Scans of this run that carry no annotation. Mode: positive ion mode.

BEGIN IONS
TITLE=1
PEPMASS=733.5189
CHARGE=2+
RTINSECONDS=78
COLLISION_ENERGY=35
131.0701 6
133.0858 100
168.1066 4
173.4562 39
173.4656 15
177.1120 50
199.1252 10
221.1384 24
221.6400 7
265.1650 7
309.1910 5
313.3101 17
353.2179 6
355.7110 5
358.3399 5
415.2560 5
463.7168 5
716.5241 6
811.4964 5
828.5184 8
916.5683 8
1097.7789 6
1140.8136 9
1141.8163 8
1185.8541 6
1229.8815 5
1273.9015 7
1369.4644 6
END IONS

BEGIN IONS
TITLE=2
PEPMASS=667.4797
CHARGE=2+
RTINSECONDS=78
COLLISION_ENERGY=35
131.0703 9
133.0858 100
134.0888 7
147.3321 4
147.3424 8
147.3523 9
147.3624 10
147.3719 6
147.3820 5
155.0991 6
173.4615 34
175.0966 8
177.1121 41
199.1251 5
207.6392 6
211.1013 5
221.1384 20
265.1647 9
283.1752 8
298.0517 4
313.2341 5
313.3097 14
314.3141 5
320.4955 5
353.2192 6
357.3363 5
659.4692 6
784.4939 6
811.4843 6
927.2207 6
1041.7511 5
1052.7600 6
1096.8036 7
1140.8053 6
1141.8179 8
END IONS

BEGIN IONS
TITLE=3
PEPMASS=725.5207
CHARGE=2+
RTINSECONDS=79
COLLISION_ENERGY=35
126.8052 5
133.0858 44
136.2634 5
140.0578 6
158.3742 6
173.4601 100
177.1120 20
194.5187 6
198.4782 6
221.1388 8
262.9381 8
298.8035 8
440.7503 8
521.9518 9
526.1636 8
583.3464 8
725.5209 11
870.2769 8
1014.6093 7
1057.4944 8
END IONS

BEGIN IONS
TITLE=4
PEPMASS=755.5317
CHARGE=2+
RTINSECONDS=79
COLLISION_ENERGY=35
133.0858 76
148.3183 6
148.5542 6
173.4576 100
177.1122 29
202.4139 8
214.5990 7
221.1384 25
251.1716 7
269.2516 8
313.3106 11
320.2511 8
566.1851 10
569.0834 8
599.7681 8
747.5273 11
755.5298 12
929.6752 8
1130.0435 9
1147.7148 9
1218.5714 9
1392.6057 9
1502.9083 9
END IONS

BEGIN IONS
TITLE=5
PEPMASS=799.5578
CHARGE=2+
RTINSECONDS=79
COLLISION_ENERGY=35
133.0858 100
141.8112 9
142.8218 8
144.6935 9
147.3186 10
147.3365 12
147.3473 8
147.3558 32
147.3660 17
147.3763 14
147.3854 9
148.3223 8
173.4621 72
177.1120 50
195.5927 10
199.1251 16
214.5591 12
221.1382 23
235.1434 11
313.3102 18
315.4761 11
343.4610 10
566.5118 11
708.7811 11
737.1136 11
799.5585 16
861.1125 14
END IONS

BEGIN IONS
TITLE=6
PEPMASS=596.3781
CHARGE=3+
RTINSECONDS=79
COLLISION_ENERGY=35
151.4339 10
153.4728 9
154.9554 9
172.6799 9
173.4531 19
173.4623 100
177.1122 35
242.1130 11
292.3734 12
579.4823 75
649.7976 12
657.3652 20
833.4693 15
1236.3096 13
END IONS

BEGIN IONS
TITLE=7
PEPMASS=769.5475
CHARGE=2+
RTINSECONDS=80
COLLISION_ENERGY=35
131.0701 6
133.0858 100
155.0993 5
161.1174 5
165.7074 5
173.4575 44
175.0962 8
177.1122 54
199.1259 9
207.6384 7
221.1384 24
221.6404 5
243.1513 9
266.1680 5
283.1737 7
285.4202 5
288.2431 5
309.1901 12
315.7086 6
335.8080 5
341.3419 7
342.3462 6
353.2189 7
353.7282 5
355.7929 7
385.3689 13
497.1624 5
533.1315 6
769.5458 16
872.5336 7
1077.5192 6
1081.8118 6
1169.8427 10
1256.9104 7
1300.9246 6
1344.9425 7
END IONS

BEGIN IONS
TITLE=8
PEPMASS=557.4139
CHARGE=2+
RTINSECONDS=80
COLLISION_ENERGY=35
114.8708 4
115.2408 5
117.0909 17
120.4851 5
123.5920 4
133.0859 100
134.0893 11
134.3116 5
142.2437 5
145.4258 5
153.2317 5
163.4536 5
172.3049 5
173.4597 62
177.1121 42
178.1157 10
183.5911 6
199.1259 8
203.1916 5
219.1230 8
221.1385 17
243.1519 7
243.5424 7
265.1650 10
306.1635 5
314.3129 8
327.2009 8
372.2321 9
448.8328 6
512.2864 6
549.4019 7
592.3601 7
965.7174 13
END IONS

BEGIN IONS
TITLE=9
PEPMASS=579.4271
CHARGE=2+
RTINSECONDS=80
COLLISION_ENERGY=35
117.0909 12
124.0803 6
127.4102 4
131.0704 8
133.0858 100
137.4036 4
142.0841 4
146.0939 4
161.0514 6
173.4547 24
173.4645 23
177.1121 52
177.1933 4
180.8028 5
199.1253 20
199.6273 7
221.1384 35
229.6522 10
243.1516 9
264.8604 6
265.1653 7
266.1738 5
271.1045 6
283.1756 8
309.1903 10
356.7978 6
357.3362 10
438.0036 6
450.2769 12
568.4175 6
635.3869 7
687.3907 8
696.4368 7
828.5167 8
1023.8842 6
END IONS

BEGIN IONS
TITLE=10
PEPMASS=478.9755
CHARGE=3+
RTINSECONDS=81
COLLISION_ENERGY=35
133.0859 58
151.6382 11
160.6845 11
164.9206 13
167.6319 11
173.4566 100
173.4657 32
177.1124 27
199.1260 14
221.1388 22
221.4371 12
251.3699 13
272.8745 13
280.2982 12
284.2599 13
291.0135 11
338.9367 14
666.2003 13
777.5931 16
1331.5378 14
END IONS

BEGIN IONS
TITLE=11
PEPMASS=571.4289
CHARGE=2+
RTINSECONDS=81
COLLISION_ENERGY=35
133.0858 100
134.0894 17
147.3365 10
147.3463 10
147.3559 27
147.3666 11
164.9204 25
173.4597 65
177.1120 50
178.1157 10
199.1256 10
205.2420 8
221.1380 10
222.1413 11
232.9079 36
262.8423 9
291.2960 8
300.8638 8
300.8944 26
342.3458 9
349.3544 10
368.8237 19
368.8832 12
371.2275 14
373.2361 15
380.8923 8
390.8156 14
429.2660 13
436.8713 15
460.5164 9
555.4404 18
563.9175 20
573.3630 17
713.7908 9
786.4941 13
950.7219 11
END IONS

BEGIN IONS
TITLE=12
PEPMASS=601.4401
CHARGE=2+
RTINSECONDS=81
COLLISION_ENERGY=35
117.0910 12
133.0858 100
134.0892 11
173.4598 60
175.0967 7
177.1122 34
178.1159 9
199.1257 8
199.6269 9
221.1384 14
221.6404 10
229.6515 10
239.1499 5
262.9230 5
265.1642 7
283.1748 6
284.1787 6
309.1899 6
313.3103 11
314.3143 7
327.2001 6
353.2178 7
357.3358 9
358.3421 8
593.9348 8
697.4416 5
724.4434 5
741.4697 5
766.9082 6
829.5199 6
857.5148 5
860.6400 6
921.6928 8
922.6949 6
1009.7458 9
1053.7622 6
END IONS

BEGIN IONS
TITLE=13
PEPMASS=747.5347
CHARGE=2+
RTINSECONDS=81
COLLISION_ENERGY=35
127.1109 5
129.2639 5
133.0858 100
134.0892 10
141.4084 6
148.7238 5
172.6681 6
173.4612 88
177.1121 43
178.1163 9
182.0949 7
190.2393 6
221.1381 15
221.6405 6
299.4788 7
327.2007 8
337.7371 7
354.4358 7
385.3671 8
749.0354 8
749.5345 11
761.7228 8
935.4405 7
962.6027 8
994.7647 7
1125.8210 9
1165.3075 9
END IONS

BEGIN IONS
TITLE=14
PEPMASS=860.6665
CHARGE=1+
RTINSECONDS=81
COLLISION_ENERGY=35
93.8764 11
109.8618 16
121.1340 13
133.0859 100
166.8613 18
177.1121 40
212.1737 17
219.1234 23
251.0638 23
261.8307 19
276.8740 19
354.1339 23
398.3281 20
455.7743 20
658.9312 25
844.6422 36
END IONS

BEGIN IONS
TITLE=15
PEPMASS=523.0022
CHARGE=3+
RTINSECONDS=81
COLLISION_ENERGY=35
133.0858 100
147.3347 12
147.3441 17
147.3550 36
147.3643 19
147.3750 13
147.3854 11
150.3130 10
158.1123 9
173.4574 79
177.1121 45
186.3381 10
196.3304 11
199.1252 25
203.2949 12
221.1386 34
265.1639 14
271.5964 10
283.1756 12
345.4046 13
362.4396 12
401.8547 12
476.9290 15
520.0242 12
539.9707 12
594.2811 13
637.0510 12
1286.8595 13
END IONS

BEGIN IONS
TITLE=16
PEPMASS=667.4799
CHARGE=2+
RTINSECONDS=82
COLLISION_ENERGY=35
124.0809 5
133.0858 100
134.0895 9
135.1014 6
144.3452 6
158.7470 5
173.4608 75
175.0962 6
177.1122 55
183.3099 6
186.0512 5
210.4008 7
221.1385 33
221.6405 7
243.1519 13
250.9825 7
280.4780 6
309.1909 11
313.3105 22
353.2173 14
357.3376 14
397.2464 8
451.2578 7
661.4070 7
667.4772 17
762.8337 7
784.4872 13
828.5193 9
1008.7429 9
1053.7793 9
END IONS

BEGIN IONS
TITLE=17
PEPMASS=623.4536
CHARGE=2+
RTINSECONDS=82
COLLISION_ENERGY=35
117.0910 15
118.3032 9
121.9041 9
129.2023 9
129.8815 9
130.9668 10
132.4067 9
133.0858 76
163.2381 12
167.7981 12
173.4572 100
174.1286 11
177.1122 44
179.7842 10
198.5970 11
221.1384 27
225.4152 12
275.8190 14
403.2662 15
420.8535 15
536.8326 12
564.5020 13
767.4716 17
800.3419 16
1107.5297 14
END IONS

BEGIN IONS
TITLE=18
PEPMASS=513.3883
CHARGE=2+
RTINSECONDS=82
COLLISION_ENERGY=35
102.0675 11
117.0910 7
131.0703 6
133.0858 100
134.0890 12
137.5966 6
145.8125 5
150.1813 5
155.0992 7
163.5789 6
173.4565 50
173.4657 16
177.1121 40
178.1157 8
184.4454 6
197.6124 5
199.1253 19
203.4535 6
221.1380 16
283.1756 6
309.1922 7
313.3109 6
327.2024 17
328.2052 28
353.2184 7
383.6146 6
384.2368 18
496.3947 16
502.8794 6
503.3087 6
547.3329 9
576.5412 6
591.3575 7
635.3842 14
652.4148 8
679.4114 9
END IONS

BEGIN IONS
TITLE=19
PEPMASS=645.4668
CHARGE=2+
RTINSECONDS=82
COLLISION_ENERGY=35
117.0908 9
120.6456 10
122.4085 7
125.7987 7
131.0701 9
133.0859 100
134.0894 13
134.2915 8
134.9520 8
147.3355 8
147.3444 14
147.3539 32
147.3652 16
147.3742 14
173.4588 72
177.1122 47
199.1251 12
213.3567 9
221.1387 27
221.6406 10
233.4897 10
240.7444 9
259.2941 9
262.8568 9
267.0577 8
271.3642 10
290.7841 9
292.0771 9
326.8841 10
463.8623 10
499.8302 10
829.5246 13
1072.3187 10
1138.6084 16
END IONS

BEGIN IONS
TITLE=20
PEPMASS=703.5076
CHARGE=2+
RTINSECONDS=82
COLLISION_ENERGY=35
133.0858 29
137.0117 6
138.7299 7
162.3384 7
173.4581 100
177.1124 16
177.3366 7
198.2847 8
212.0610 7
212.3924 9
221.1379 14
295.9861 9
488.9821 9
585.3224 10
1155.6576 9
1286.0648 10
END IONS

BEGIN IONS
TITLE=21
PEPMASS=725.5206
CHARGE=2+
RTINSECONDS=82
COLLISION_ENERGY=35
124.2929 9
128.4819 9
133.0859 45
135.1103 9
145.7646 9
150.4689 11
151.1629 10
166.2016 11
173.4544 74
173.4640 100
177.1125 19
205.1524 10
214.2270 13
253.7472 14
284.3435 13
308.1754 12
441.9062 15
1073.7429 15
1140.5231 15
1285.9023 14
1338.1627 13
1405.1831 16
END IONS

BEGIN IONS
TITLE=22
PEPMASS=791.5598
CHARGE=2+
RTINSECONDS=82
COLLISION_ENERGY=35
133.0858 38
146.6435 8
148.5824 8
173.4568 100
173.4658 25
177.1123 23
180.7819 8
183.0544 8
221.1375 14
229.9953 9
232.2506 9
469.9888 11
487.3038 10
553.7138 10
556.4075 12
698.4910 11
738.9883 10
752.6446 12
791.5624 12
END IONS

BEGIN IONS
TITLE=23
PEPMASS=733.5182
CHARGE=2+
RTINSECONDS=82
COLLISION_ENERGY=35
133.0858 41
142.3648 7
146.1322 6
158.7679 7
173.4580 100
177.1120 19
196.0675 6
221.1386 14
252.6967 8
287.1110 7
313.3084 8
409.6740 7
538.6426 8
540.3087 7
604.0972 8
605.0020 9
END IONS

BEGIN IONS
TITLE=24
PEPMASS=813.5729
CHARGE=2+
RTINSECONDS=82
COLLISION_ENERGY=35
135.4770 12
143.5082 12
147.3231 13
147.3413 16
147.3524 25
147.3617 36
147.3724 13
147.3810 12
147.3921 12
149.7206 12
157.9981 10
159.7148 11
173.4604 100
177.1122 15
209.7396 11
211.9131 14
221.1381 15
223.0224 13
238.7734 15
239.5591 12
306.1114 14
318.6691 13
327.7281 13
337.0506 13
478.1683 17
542.5252 15
1163.3279 16
END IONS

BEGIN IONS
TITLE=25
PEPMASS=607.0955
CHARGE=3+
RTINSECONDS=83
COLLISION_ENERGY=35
148.3225 10
150.4955 13
151.4239 11
173.4544 75
173.4639 100
177.1120 47
199.1245 13
209.2040 14
221.1383 44
309.1905 16
316.5319 17
342.7070 13
369.6824 13
452.6519 17
459.6702 14
516.8870 15
591.3584 39
595.3818 14
603.2993 15
1168.8469 23
1293.8689 18
1571.3107 17
1594.3254 18
END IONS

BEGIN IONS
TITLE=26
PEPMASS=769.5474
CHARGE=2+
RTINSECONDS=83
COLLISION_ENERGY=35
131.0702 6
133.0858 100
134.0890 8
173.4623 39
175.0964 8
177.1120 46
199.1254 13
207.6384 9
219.1227 6
221.1384 26
229.6510 6
243.1515 9
265.1645 8
283.1753 9
309.1901 6
341.3414 17
353.2176 13
385.3687 12
397.2438 11
761.5338 7
769.5458 22
960.5883 7
961.5970 6
1004.6174 7
1048.6476 11
1092.6737 7
1136.6965 6
1168.8486 9
1180.7208 6
1212.8723 8
1213.8783 5
1256.9069 5
1257.9062 6
1301.9288 8
1344.9495 5
1388.9719 5
END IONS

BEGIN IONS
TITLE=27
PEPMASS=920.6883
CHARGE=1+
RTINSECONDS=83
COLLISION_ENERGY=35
115.0756 28
133.0858 100
177.1119 58
231.8181 32
282.1356 40
285.1106 39
468.4760 45
817.6353 43
904.6558 49
END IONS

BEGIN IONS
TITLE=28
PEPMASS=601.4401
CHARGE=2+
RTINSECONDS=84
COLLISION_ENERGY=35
117.0908 12
124.0807 7
133.0858 100
134.0893 14
155.0986 5
155.6006 6
161.1169 6
173.4612 67
175.0958 5
177.1121 47
178.1160 10
199.1257 11
199.6278 5
213.6617 5
221.1387 19
221.6401 12
262.9216 6
283.1756 11
313.3107 6
314.3138 6
353.2191 5
357.3370 7
382.9090 5
417.2596 9
532.6625 6
593.4277 7
629.1443 5
658.8221 5
723.4353 9
740.4674 6
741.4653 5
790.0847 5
921.6929 9
965.7177 6
970.2112 5
1053.7736 6
END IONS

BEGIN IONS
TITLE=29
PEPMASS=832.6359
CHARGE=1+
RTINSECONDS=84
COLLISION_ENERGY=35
89.0595 100
93.1240 19
99.8588 20
131.9393 24
133.0858 97
162.1643 24
177.1121 36
211.1891 34
459.8721 33
481.0428 36
740.8665 36
END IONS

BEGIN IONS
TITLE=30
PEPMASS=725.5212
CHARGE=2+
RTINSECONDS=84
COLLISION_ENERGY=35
131.7286 11
133.0858 82
133.5196 12
144.2824 11
147.3221 16
147.3417 15
147.3523 27
147.3622 43
147.3723 24
147.3803 21
158.8836 12
166.5723 11
167.6310 12
172.5485 17
173.4575 100
175.4350 13
177.1126 24
187.7885 15
204.3533 14
221.1385 15
254.1445 13
272.7119 16
286.7406 15
297.7052 19
323.8974 14
329.2350 15
341.6269 14
727.0228 19
775.7024 17
1250.4885 20
END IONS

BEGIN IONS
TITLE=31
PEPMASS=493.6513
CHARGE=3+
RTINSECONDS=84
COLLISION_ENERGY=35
133.0858 74
134.3848 8
151.5762 10
167.5472 8
169.0650 8
171.0191 9
173.4579 100
173.4671 14
177.1122 23
184.3497 9
199.1251 18
221.1382 32
336.5173 11
350.5714 10
1136.7688 12
END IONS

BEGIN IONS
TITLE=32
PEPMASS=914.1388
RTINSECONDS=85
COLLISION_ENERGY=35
102.0252 19
102.1209 20
133.0857 100
177.1121 49
221.1387 34
245.1716 28
249.0376 30
305.6844 35
END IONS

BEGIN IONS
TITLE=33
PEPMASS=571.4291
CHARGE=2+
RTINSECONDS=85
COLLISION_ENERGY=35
111.1167 6
116.3216 5
117.0910 8
121.9044 7
125.5354 7
133.0859 70
134.0894 13
164.9206 17
173.4595 100
173.4670 16
177.1124 32
204.1956 8
221.1382 8
226.6078 8
230.5085 8
232.9080 26
243.7847 9
257.3390 8
298.9122 9
300.8956 32
327.7941 8
342.3450 11
368.8223 17
368.8837 11
373.2324 8
390.8172 11
424.6838 9
433.5598 9
436.8698 10
555.4407 12
573.4365 12
606.4681 9
817.8224 10
833.4918 10
END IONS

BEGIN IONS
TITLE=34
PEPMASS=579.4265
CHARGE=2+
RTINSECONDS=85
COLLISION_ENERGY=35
108.8747 6
111.2080 6
115.4158 5
115.8649 6
123.0745 6
133.0859 53
134.0893 7
136.2915 6
142.1663 7
144.5287 7
156.8640 7
161.5741 7
163.4613 7
164.4850 7
173.4586 100
177.1119 19
193.2119 7
206.2372 7
210.9760 8
232.9457 8
253.8840 8
290.1518 7
337.8054 8
367.9654 9
415.4286 8
480.4696 8
696.4330 9
883.0294 9
928.6648 11
1049.2816 9
END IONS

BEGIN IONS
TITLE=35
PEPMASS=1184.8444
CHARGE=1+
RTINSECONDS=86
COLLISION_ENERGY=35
131.0374 55
133.0855 90
171.0762 88
177.1118 95
218.8126 69
219.9093 74
296.6837 67
317.0614 76
432.7023 74
442.7274 82
585.8994 93
866.2683 89
953.1082 100
END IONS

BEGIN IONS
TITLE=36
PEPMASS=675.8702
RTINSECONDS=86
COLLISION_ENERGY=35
164.3533 10
167.2077 8
173.4531 25
173.4626 100
177.1121 54
178.0449 9
197.3561 9
199.1252 22
221.1384 23
243.1511 13
259.1607 10
392.7508 12
525.0044 14
667.4666 25
671.1667 13
671.5728 12
672.6187 18
674.1987 31
675.8685 22
END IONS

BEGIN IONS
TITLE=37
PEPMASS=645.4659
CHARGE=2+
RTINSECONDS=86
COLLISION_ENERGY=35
117.7482 6
121.2067 6
121.4532 6
126.1531 5
127.8337 6
128.8210 5
132.2391 6
133.0858 53
133.2814 6
143.7158 7
145.9727 6
146.0929 5
155.0995 6
158.6322 6
173.4525 14
173.4617 100
177.1119 19
191.5830 6
199.1246 10
221.1384 12
266.9455 6
278.3868 7
313.3086 9
323.6827 7
353.2184 9
398.4714 8
476.0725 7
551.2463 7
573.7115 8
END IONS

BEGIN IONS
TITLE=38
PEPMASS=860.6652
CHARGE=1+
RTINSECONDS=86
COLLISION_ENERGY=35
90.0632 10
108.0924 13
133.0858 100
175.8060 16
185.9059 16
221.1391 21
241.2201 18
266.8354 20
316.1239 20
357.4167 20
430.6663 19
496.5632 18
704.5820 17
787.2012 20
833.7322 23
844.6454 47
END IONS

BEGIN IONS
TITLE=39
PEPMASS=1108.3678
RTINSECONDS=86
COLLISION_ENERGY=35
132.0091 53
155.9906 62
259.9199 81
262.8783 72
264.8711 87
288.7579 79
330.6507 79
381.6993 78
790.6088 98
1055.2223 79
1074.4508 100
END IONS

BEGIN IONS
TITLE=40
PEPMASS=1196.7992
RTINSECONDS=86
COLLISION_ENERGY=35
143.0815 53
171.0764 73
176.0514 76
362.2247 74
489.7675 76
1114.5546 100
END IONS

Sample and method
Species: Homo sapiens
Mass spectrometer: Obitrap ID-X Tribrid
Sample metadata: material: tibial bone; decomposition stage: Fresh; clinical group: deceased body donor; method: reversed-phase C18, positive ESI, lipidomics; time: 2-10 days (fresh, pre-placement)
Study: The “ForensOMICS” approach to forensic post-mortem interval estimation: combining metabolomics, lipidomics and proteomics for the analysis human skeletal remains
